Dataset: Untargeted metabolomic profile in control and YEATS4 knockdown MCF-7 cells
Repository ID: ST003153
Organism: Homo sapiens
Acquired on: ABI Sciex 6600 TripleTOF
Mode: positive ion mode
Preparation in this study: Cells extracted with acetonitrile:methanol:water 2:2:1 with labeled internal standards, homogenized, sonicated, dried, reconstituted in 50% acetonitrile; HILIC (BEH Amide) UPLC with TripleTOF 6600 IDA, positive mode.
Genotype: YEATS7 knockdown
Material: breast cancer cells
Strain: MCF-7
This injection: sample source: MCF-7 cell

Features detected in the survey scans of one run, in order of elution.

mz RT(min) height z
450.316 2.91 1.7e3 -
628.563 2.91 1.5e3 1
570.285 2.91 1.3e3 -
835.569 2.91 1.3e3 -
499.079 2.92 6.1e3 -
715.095 2.92 5.0e3 -
607.085 2.92 3.9e3 -
603.091 2.92 2.8e3 -
572.322 2.92 2.4e3 1
656.097 2.92 2.4e3 -
503.072 2.92 2.3e3 -
526.314 2.92 2.2e3 -
444.074 2.92 2.1e3 -
446.074 2.92 2.0e3 -
714.091 2.92 1.8e3 -
495.083 2.92 1.7e3 -
719.089 2.92 1.6e3 -
479.318 2.92 1.6e3 -
554.079 2.92 1.6e3 -
1194.144 2.92 1.4e3 1
836.580 2.92 1.4e3 -
713.097 2.93 5.3e3 -
711.100 2.93 4.5e3 -
497.079 2.93 4.4e3 -
658.095 2.93 3.9e3 1
501.074 2.93 3.6e3 -
605.088 2.93 3.5e3 -
662.087 2.93 2.9e3 -
709.103 2.93 2.6e3 -
717.093 2.93 2.5e3 -
664.085 2.93 1.6e3 -
416.353 2.93 1.6e3 -
552.085 2.93 1.3e3 -
109.061 2.94 8.5e3 -
487.125 2.94 2.9e3 -
184.096 2.94 2.7e3 -
126.026 2.95 7.1e3 -
164.061 2.95 4.5e3 -
493.396 2.95 4.3e3 -
472.114 2.95 3.9e3 -
121.042 2.95 2.2e3 -
537.370 2.95 2.0e3 -
603.558 2.95 1.9e3 -
128.074 2.95 1.7e3 -
414.338 2.95 1.4e3 -
271.102 2.95 1.3e3 -
223.053 2.97 5.7e3 -
462.316 2.97 5.2e3 1
504.326 2.97 3.9e3 1
318.313 2.97 3.2e3 -
229.069 2.97 2.6e3 -
264.079 2.97 2.0e3 -
245.105 2.97 1.8e3 -
127.101 2.97 1.3e3 -
575.527 2.98 7.1e3 -
518.279 2.98 5.3e3 1
316.297 2.98 3.8e3 -
312.142 2.98 3.1e3 1
180.093 2.98 2.2e3 -
266.100 2.99 4.4e3 1
218.100 2.99 4.3e3 1
208.140 2.99 3.8e3 1
144.106 2.99 3.6e3 -
190.113 2.99 2.0e3 -
478.312 3.00 5.7e3 -
466.313 3.00 5.0e3 1
549.510 3.00 4.2e3 1
547.494 3.00 2.0e3 -
247.154 3.01 1.0e4 1
476.294 3.01 7.8e3 1
436.301 3.01 5.3e3 1
492.263 3.01 4.1e3 1
188.078 3.01 3.7e3 1
145.081 3.01 3.6e3 -
313.286 3.01 2.0e3 1
123.059 3.02 5.0e3 -
492.259 3.02 2.6e3 1
388.321 3.02 2.3e3 -
491.382 3.02 1.3e3 -
474.278 3.04 3.0e3 1
112.053 3.04 2.5e3 -
174.108 3.04 2.1e3 -
490.246 3.04 1.6e3 -
434.285 3.04 1.4e3 1
284.110 3.05 1.0e4 1
288.228 3.05 5.2e3 1
130.069 3.05 3.6e3 1
440.296 3.05 2.0e3 -
111.059 3.06 3.7e3 -
298.126 3.06 2.3e3 1
393.301 3.06 2.1e3 -
152.062 3.06 1.9e3 -
376.274 3.06 1.8e3 -
166.077 3.06 1.5e3 -
320.111 3.07 2.0e3 1
144.070 3.08 1.0e4 -
426.279 3.08 7.6e3 1
150.060 3.08 5.4e3 -
192.075 3.08 4.3e3 -
231.179 3.08 4.1e3 1
230.024 3.08 3.4e3 -
146.067 3.08 2.7e3 -
236.042 3.08 2.3e3 -
312.031 3.08 1.9e3 -
133.036 3.08 1.4e3 -
148.047 3.10 5.7e3 -
152.076 3.13 3.5e3 -
249.136 3.13 1.9e3 -
254.127 3.13 1.8e3 1
286.212 3.13 1.4e3 1
360.289 3.14 1.8e3 -
358.273 3.17 2.4e3 1
89.044 3.17 2.3e3 -
159.037 3.18 1.5e3 -
297.136 3.21 4.4e3 -
262.991 3.21 3.0e3 -
208.177 3.21 2.0e3 1
112.054 3.22 1.2e4 -
447.245 3.22 4.0e3 1
455.207 3.22 2.4e3 1
250.090 3.22 2.3e3 -
228.107 3.22 2.2e3 -
469.228 3.22 1.8e3 1
492.304 3.22 1.3e3 -
274.212 3.24 6.0e3 -
159.002 3.24 1.8e3 -
254.112 3.27 3.3e3 1
402.222 3.27 1.5e3 -
377.159 3.30 3.4e3 1
107.052 3.30 2.0e3 -
317.123 3.32 1.3e4 1
333.096 3.32 4.0e3 1
120.084 3.32 3.9e3 -
340.199 3.32 3.3e3 -
169.139 3.32 1.6e3 -
124.028 3.33 6.1e3 1
266.118 3.33 2.3e3 -
277.129 3.33 1.9e3 1
272.196 3.34 1.7e3 -
332.256 3.36 4.4e3 -
233.137 3.36 2.0e3 -
245.068 3.38 2.3e3 1
159.033 3.39 1.1e4 1
367.070 3.39 1.0e4 1
537.190 3.39 8.8e3 1
119.039 3.39 4.9e3 -
302.208 3.39 3.6e3 1
330.240 3.39 2.3e3 1
382.161 3.39 1.7e3 -
201.119 3.39 1.7e3 -
575.149 3.40 1.3e4 1
127.102 3.40 1.3e4 1
314.158 3.40 2.8e3 1
357.202 3.40 2.6e3 1
635.163 3.40 2.5e3 1
341.170 3.40 1.5e3 -
566.287 3.40 1.4e3 1
89.109 3.40 1.3e3 -
449.077 3.40 1.3e3 1
404.158 3.41 3.1e3 1
237.205 3.41 1.5e3 -
395.193 3.42 4.2e3 1
420.988 3.42 1.3e3 1
102.971 3.43 1.6e3 -
260.967 3.43 1.3e3 -
180.108 3.45 2.6e3 -
323.002 3.45 1.7e3 1
397.198 3.46 1.9e3 -
338.981 3.47 6.5e3 1
180.984 3.47 4.3e3 -
414.971 3.47 3.4e3 1
243.143 3.47 2.2e3 -
442.137 3.48 6.6e3 1
129.106 3.48 2.4e3 -
250.034 3.51 7.7e3 -
627.214 3.51 4.5e3 1
240.996 3.52 5.0e3 -
110.038 3.52 4.5e3 -
296.160 3.52 2.5e3 -
303.117 3.52 2.5e3 1
124.028 3.53 6.8e3 -
182.084 3.53 1.3e3 -
146.032 3.54 6.7e3 -
142.127 3.54 4.3e3 -
753.480 3.54 1.5e3 1
188.134 3.55 5.1e3 1
214.961 3.55 4.4e3 -
134.031 3.55 4.2e3 -
157.022 3.55 4.0e3 -
258.180 3.55 3.4e3 -
226.092 3.55 1.4e3 -
233.195 3.55 1.3e3 -
524.319 3.56 5.6e3 1
88.024 3.56 2.1e3 -
286.986 3.58 7.3e3 -
160.081 3.58 6.9e3 1
223.116 3.58 3.2e3 -
120.084 3.58 2.2e3 -
177.108 3.58 1.4e3 -
666.461 3.59 1.9e3 -
